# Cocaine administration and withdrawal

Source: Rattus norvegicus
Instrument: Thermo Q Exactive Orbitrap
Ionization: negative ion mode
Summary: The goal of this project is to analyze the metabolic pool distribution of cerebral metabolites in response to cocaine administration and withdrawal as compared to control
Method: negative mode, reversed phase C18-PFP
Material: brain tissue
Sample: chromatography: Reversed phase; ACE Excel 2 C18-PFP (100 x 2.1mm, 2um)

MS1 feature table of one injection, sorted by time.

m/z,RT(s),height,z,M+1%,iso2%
993.6,209,6.6e3,-,-,-
750.3,209,6.1e3,-,-,-
386.3,209,1.1e4,-,-,-
908.0,209,9.1e3,-,-,-
680.9,209,7.7e3,-,-,-
961.4,209,7.3e3,-,-,-
831.5,209,6.5e3,-,-,-
759.5,210,1.1e4,-,-,-
238.9,210,7.4e3,1,21,-
798.8,210,1.8e4,-,-,-
195.1,210,1.0e4,-,-,-
323.2,210,6.1e3,-,-,-
870.3,210,6.0e3,-,-,-
467.1,210,5.9e3,-,-,-
965.2,211,8.1e3,-,-,-
801.6,211,5.6e3,1,79,28
964.6,211,2.7e4,-,-,-
578.4,211,2.2e4,1,11,-
375.0,211,1.5e4,-,-,-
723.2,212,3.3e4,-,-,-
708.5,212,1.5e4,-,-,-
207.1,212,8.9e3,1,25,-
415.2,212,6.4e3,-,-,-
619.1,212,4.1e4,1,9,-
679.5,212,2.3e4,-,-,-
964.3,212,1.1e4,-,-,-
872.8,213,1.7e4,-,-,-
377.2,213,7.8e3,-,-,-
431.4,213,7.0e3,-,-,-
654.4,213,6.2e3,-,-,-
687.3,213,5.7e3,-,-,-
900.6,213,6.9e3,-,-,-
871.9,214,7.6e3,-,-,-
998.3,214,9.8e3,-,-,-
598.2,215,2.1e4,1,36,-
892.1,215,1.3e4,-,-,-
903.2,215,7.9e3,1,37,-
755.8,215,6.8e3,-,-,-
997.7,215,2.0e4,-,-,-
893.0,215,1.2e4,-,-,-
527.1,216,2.4e4,1,32,8
487.4,216,2.1e4,1,34,-
489.3,216,8.6e3,1,42,-
473.4,216,7.8e3,-,-,-
857.6,217,1.8e4,1,25,-
457.2,217,1.2e4,1,41,-
865.2,217,1.0e4,1,45,-
983.7,217,8.3e3,-,-,-
901.2,217,7.7e3,-,-,-
901.6,218,6.0e3,-,-,-
816.2,218,1.1e4,1,29,-
899.8,219,8.6e3,-,-,-
806.1,219,7.5e3,-,-,-
321.2,219,5.5e3,-,-,-
410.3,220,3.2e4,1,26,8
985.3,220,1.3e4,-,-,-
828.2,220,1.1e4,-,-,-
905.6,220,7.0e3,-,-,-
656.4,220,6.3e3,-,-,-
915.8,220,2.5e4,1,40,-
984.7,220,1.4e4,-,-,-
903.5,220,1.1e4,1,64,-
899.2,220,9.5e3,-,-,-
898.4,220,9.4e3,-,-,-
995.4,220,6.2e3,1,74,-
953.8,220,6.0e3,1,73,-
856.8,221,2.4e4,-,-,-
428.3,221,1.2e4,-,-,-
408.3,221,8.4e3,-,-,-
680.5,221,7.0e3,-,-,-
942.6,221,5.6e3,-,-,-
143.1,221,1.8e4,-,-,-
944.7,221,1.1e4,-,-,-
405.2,221,9.4e3,-,-,-
955.7,221,6.9e3,-,-,-
933.8,222,4.6e4,1,26,-
926.6,222,6.6e3,1,48,-
945.4,222,6.0e3,-,-,-
830.7,222,8.6e3,-,-,-
345.2,222,7.0e3,-,-,-
486.4,222,6.1e3,-,-,-
694.5,223,1.2e4,-,-,-
969.1,223,1.1e4,-,-,-
682.3,223,8.1e3,-,-,-
430.3,223,7.4e3,-,-,-
961.5,223,7.2e3,-,-,-
853.1,223,1.9e4,-,-,-
726.7,223,1.5e4,-,-,-
682.7,223,8.1e3,-,-,-
745.2,223,7.3e3,-,-,-
358.2,223,6.4e3,1,35,-
993.7,223,6.3e3,-,-,-
374.2,223,5.6e3,-,-,-
777.6,224,1.9e4,1,37,-
879.2,224,8.7e3,1,58,-
622.0,224,7.9e3,-,-,-
705.1,224,7.7e3,-,-,-
463.4,224,6.8e3,-,-,-
257.2,225,3.5e4,1,19,5
806.1,225,2.3e4,1,20,-
997.9,225,2.3e4,1,46,15
905.3,225,8.3e3,-,-,-
283.2,225,6.8e3,-,-,-
241.1,225,1.9e4,1,18,-
997.5,225,9.7e3,-,-,-
751.6,226,2.2e4,1,13,-
950.4,226,9.1e3,-,-,-
815.3,226,8.4e3,-,-,-
601.3,226,6.6e3,-,-,-
341.2,226,5.9e3,-,-,-
755.1,226,5.6e3,-,-,-
820.6,226,1.4e4,1,39,15
601.0,226,9.9e3,-,-,-
802.4,227,3.2e4,-,-,-
641.7,227,2.0e4,-,-,-
830.8,228,4.0e4,-,-,-
974.7,228,1.0e4,-,-,-
969.4,228,9.8e3,-,-,-
780.0,228,8.7e3,-,-,-
984.7,228,9.2e3,1,29,-
780.3,228,8.0e3,-,-,-
969.8,228,7.2e3,-,-,-
892.5,228,5.9e3,1,45,-
820.1,229,2.2e4,-,-,-
719.9,229,7.6e3,1,71,-
789.4,229,6.8e3,-,-,-
492.0,229,6.6e3,-,-,-
614.9,229,4.3e4,-,-,-
887.7,230,3.7e4,1,37,6
532.5,230,1.5e4,-,-,-
281.2,230,1.4e4,-,-,-
657.4,230,1.2e4,1,27,-
770.8,230,1.0e4,-,-,-
876.7,230,5.6e3,-,-,-
494.2,231,6.3e3,1,46,-
987.8,231,2.9e4,1,49,-
364.2,231,1.8e4,1,32,-
708.1,231,1.7e4,1,12,9
698.1,231,1.2e4,-,-,-
931.2,231,1.1e4,1,34,-
601.4,231,9.7e3,1,43,17
558.4,231,8.0e3,-,-,-
249.1,231,7.2e3,-,-,-
683.3,231,5.7e3,-,-,-
944.4,232,1.2e4,1,25,19
317.1,232,7.7e3,-,-,-
762.6,232,3.8e4,1,5,-
749.0,232,3.4e4,1,33,-
599.1,232,1.8e4,1,10,-
998.7,232,1.7e4,1,85,-
927.3,232,1.1e4,1,46,-
808.4,232,7.0e3,-,-,-
610.1,233,2.1e4,-,-,-
744.7,233,1.7e4,-,-,-
346.1,233,1.2e4,1,30,-
499.3,233,8.1e3,-,-,-
238.3,233,6.2e3,-,-,-
477.3,233,2.7e4,1,28,-
813.3,233,2.1e4,1,40,-
609.8,233,1.7e4,-,-,-
761.8,233,9.9e3,-,-,-
650.5,234,2.4e4,-,-,-
636.8,234,1.1e4,-,-,-
430.4,234,6.7e3,-,-,-
493.4,234,5.7e3,-,-,-
411.3,234,5.6e3,-,-,-
885.2,235,1.5e4,1,16,-
250.6,235,1.0e4,-,-,-
863.8,235,4.7e4,1,51,-
269.2,235,3.5e4,1,13,-
373.2,235,9.2e3,1,35,-
270.1,235,6.0e3,-,-,-
518.0,236,1.3e4,-,-,-
852.8,236,1.2e4,1,55,-
692.5,236,1.0e4,1,37,19
809.5,236,9.9e3,1,43,-
885.0,236,9.1e3,1,34,-
851.7,236,7.3e3,-,-,-
228.2,236,6.1e3,-,-,-
586.1,236,1.3e4,-,-,-
639.6,237,6.1e3,-,-,-
637.3,237,5.7e3,-,-,-
680.2,237,4.0e4,1,15,-
907.1,237,1.2e4,1,44,-
544.2,237,7.9e3,-,-,-
758.9,237,5.9e3,-,-,-
265.1,238,1.9e4,1,15,-
980.6,238,1.1e4,1,43,-
849.5,238,1.0e4,-,-,-
981.5,238,9.5e3,-,-,-
629.6,238,1.9e4,1,10,-
980.9,238,1.7e4,1,27,-
584.5,238,1.2e4,1,24,-
731.8,238,7.0e3,-,-,-
225.2,238,5.6e3,-,-,-
838.1,239,4.0e4,1,15,-
670.4,239,4.0e4,-,-,-
731.1,239,3.2e4,-,-,-
974.9,239,2.7e4,1,21,13
242.2,239,1.4e4,-,-,-
834.5,239,1.1e4,-,-,-
274.2,239,1.7e4,1,19,-
269.2,239,7.8e3,-,-,-
896.7,239,6.0e3,-,-,-
298.2,240,8.8e3,-,-,-
834.0,240,1.2e4,-,-,-
444.3,240,9.9e3,-,-,-
647.2,240,8.1e3,-,-,-
862.7,241,1.0e4,-,-,-
850.7,241,5.7e3,-,-,-
850.1,241,8.9e3,-,-,-
791.3,241,7.2e3,-,-,-
863.3,241,6.6e3,-,-,-
930.6,242,3.0e4,1,26,-
766.3,242,2.2e4,1,20,-
574.4,242,1.3e4,-,-,-
313.2,242,7.3e3,-,-,-
282.2,242,5.6e3,-,-,-
697.8,242,1.9e4,-,-,-
940.1,242,1.1e4,1,68,-
806.4,242,5.9e3,1,82,-
730.3,242,5.8e3,-,-,-
781.1,243,1.6e4,-,-,-
332.2,243,2.7e4,1,22,18
442.3,243,9.1e3,1,34,-
794.4,243,1.3e4,1,46,-
777.7,243,1.0e4,1,18,-
825.4,243,8.5e3,-,-,-
635.7,243,7.0e3,-,-,-
215.1,243,6.8e3,-,-,-
297.3,243,6.3e3,-,-,-
845.3,244,1.8e4,1,19,-
204.2,244,7.6e3,-,-,-
619.0,244,7.0e3,-,-,-
777.2,244,5.8e3,1,31,-
827.7,244,1.8e4,-,-,-
155.3,244,1.6e4,-,-,-
253.1,244,1.2e4,-,-,-
317.1,244,5.7e3,-,-,-
754.5,245,5.9e3,-,-,-
290.2,245,5.6e3,-,-,-
410.3,245,1.6e4,-,-,-
827.4,245,1.1e4,1,78,-
984.4,245,8.5e3,1,74,-
271.2,246,1.4e4,-,-,-
531.3,246,3.7e4,1,32,10
571.3,246,5.5e3,-,-,-
321.2,247,1.0e4,1,18,-
592.9,247,9.9e3,-,-,-
816.2,247,5.9e3,-,-,-
444.3,247,3.4e4,1,31,-
274.1,247,1.4e4,-,-,-
355.2,247,1.3e4,-,-,-
615.0,247,1.0e4,-,-,-
767.4,247,7.3e3,-,-,-
879.8,248,2.9e4,1,26,-
906.7,248,1.9e4,1,19,-
838.8,248,1.4e4,-,-,-
141.0,248,1.2e4,-,-,-
930.4,248,1.2e4,1,72,-
442.2,248,6.7e3,-,-,-
594.3,248,2.9e4,1,25,14
906.3,248,1.5e4,1,23,-
296.6,248,1.5e4,-,-,-
294.1,248,8.8e3,-,-,-
616.2,248,8.2e3,1,35,-
305.3,248,8.0e3,-,-,-
700.5,248,7.6e3,1,51,-
679.4,248,7.0e3,1,51,-
628.7,248,6.0e3,-,-,-
819.4,249,7.0e3,1,62,-
870.5,249,5.8e3,-,-,-
681.7,249,5.7e3,1,38,-
870.0,249,1.1e4,-,-,-
463.4,249,8.7e3,-,-,-
410.3,250,2.3e4,1,39,-
768.3,250,9.2e3,1,32,-
950.3,250,7.5e3,-,-,-
466.2,251,9.8e3,-,-,-
528.4,251,7.7e3,-,-,-
524.1,251,5.8e3,-,-,-
791.3,251,2.5e4,1,36,-
589.4,251,6.1e3,-,-,-
314.3,251,6.1e3,-,-,-
471.3,252,2.5e4,1,29,-
257.2,252,6.7e3,-,-,-
437.3,252,6.2e3,-,-,-
385.0,253,2.2e4,1,28,17
493.3,253,9.9e3,1,47,-
446.3,253,2.7e4,1,33,9
871.7,253,2.4e4,1,31,5
495.2,253,6.1e3,-,-,-
297.2,253,5.9e3,-,-,-
653.7,254,7.5e3,1,32,-
206.8,254,6.5e3,-,-,-
414.3,254,2.9e4,1,28,-
436.3,254,6.6e3,-,-,-
804.1,255,4.1e4,1,30,-
603.0,255,1.7e4,-,-,-
720.0,255,1.1e4,1,39,-
413.3,255,8.7e3,-,-,-
401.2,255,6.4e3,1,35,-
602.7,256,2.1e4,1,20,-
281.2,257,1.4e4,-,-,-
431.3,257,1.2e4,1,46,-
434.2,257,6.8e3,-,-,-
673.2,258,8.8e3,-,-,-
549.4,258,4.1e4,1,32,13
923.6,258,8.9e3,1,46,-
274.3,258,7.5e3,-,-,-
347.3,259,1.1e4,-,-,-
571.5,259,5.6e3,1,56,-
471.3,259,1.1e4,-,-,-
299.2,259,7.4e3,1,29,-
404.2,260,8.7e3,-,-,-
313.2,260,7.2e3,-,-,-
487.3,260,1.3e4,1,44,23
314.1,260,9.4e3,1,31,-
336.2,260,5.8e3,-,-,-
423.3,261,1.6e4,1,29,25
397.2,261,7.5e3,-,-,-
745.0,261,1.8e4,-,-,-
467.2,261,7.1e3,-,-,-
227.2,262,9.7e3,-,-,-
252.1,262,9.5e3,-,-,-
342.0,262,6.0e3,-,-,-
356.7,262,5.8e3,1,25,-
226.2,262,1.8e4,-,-,-
242.2,262,1.2e4,-,-,-
351.2,262,8.3e3,1,31,-
342.2,262,5.5e3,-,-,-
410.3,263,1.3e4,-,-,-
229.0,263,1.6e4,1,18,-
250.7,263,9.8e3,-,-,-
206.1,263,9.0e3,-,-,-
142.2,264,4.3e4,-,-,-
307.2,264,3.1e4,1,23,-
391.0,264,1.6e4,-,-,-
413.2,264,9.4e3,-,-,-
331.2,265,2.3e4,1,22,-
346.1,265,1.4e4,-,-,-
297.2,265,1.6e4,1,19,-
330.2,265,6.3e3,-,-,-
955.3,266,2.5e4,1,19,-
808.8,267,1.0e4,-,-,-
187.1,267,7.0e3,-,-,-
973.5,267,6.0e3,1,74,-
444.2,267,4.3e4,1,30,-
493.3,267,2.4e4,1,24,-
235.2,267,2.0e4,-,-,-
970.9,267,1.5e4,1,32,-
304.2,267,1.4e4,1,19,-
809.2,267,1.3e4,-,-,-
466.3,267,7.5e3,-,-,-
239.1,268,7.6e3,-,-,-
355.2,268,8.1e3,-,-,-
354.2,269,7.3e3,-,-,-
944.3,270,1.3e4,-,-,-
954.9,270,1.1e4,1,46,-
795.6,270,6.2e3,-,-,-
493.3,271,4.2e4,1,25,10
515.3,271,2.5e4,1,26,14
235.2,271,2.3e4,-,-,-
598.7,271,1.0e4,1,49,-
528.3,271,9.5e3,1,41,-
621.0,271,8.2e3,1,48,-
263.7,271,6.5e3,-,-,-
424.3,272,1.4e4,-,-,-
392.3,272,7.5e3,-,-,-
355.3,272,1.5e4,-,-,-
166.1,272,1.3e4,-,-,-
356.5,272,1.1e4,1,29,-
367.2,272,9.9e3,-,-,-
461.1,272,5.9e3,-,-,-
444.3,273,1.5e4,-,-,-
268.1,273,7.3e3,-,-,-
341.2,273,1.4e4,1,26,-
250.5,273,8.5e3,-,-,-
436.2,273,5.8e3,-,-,-
211.1,274,1.7e4,-,-,-
952.1,274,1.5e4,-,-,-
761.3,274,1.2e4,-,-,-
161.0,274,1.0e4,-,-,-
174.2,274,9.3e3,-,-,-
283.3,274,1.1e4,-,-,-
505.3,274,8.3e3,1,43,-
212.2,274,6.1e3,-,-,-
215.2,275,2.5e4,1,12,-
403.2,275,2.3e4,1,23,-
307.4,275,1.1e4,-,-,-
425.3,275,8.6e3,1,37,-
157.1,276,5.1e4,-,-,-
476.3,276,5.7e3,-,-,-
262.1,277,1.2e4,-,-,-
452.2,277,1.2e4,-,-,-
366.2,277,7.3e3,-,-,-
264.1,277,7.2e3,-,-,-
278.2,277,1.4e4,-,-,-
250.9,278,8.5e3,-,-,-
474.2,278,8.4e3,-,-,-
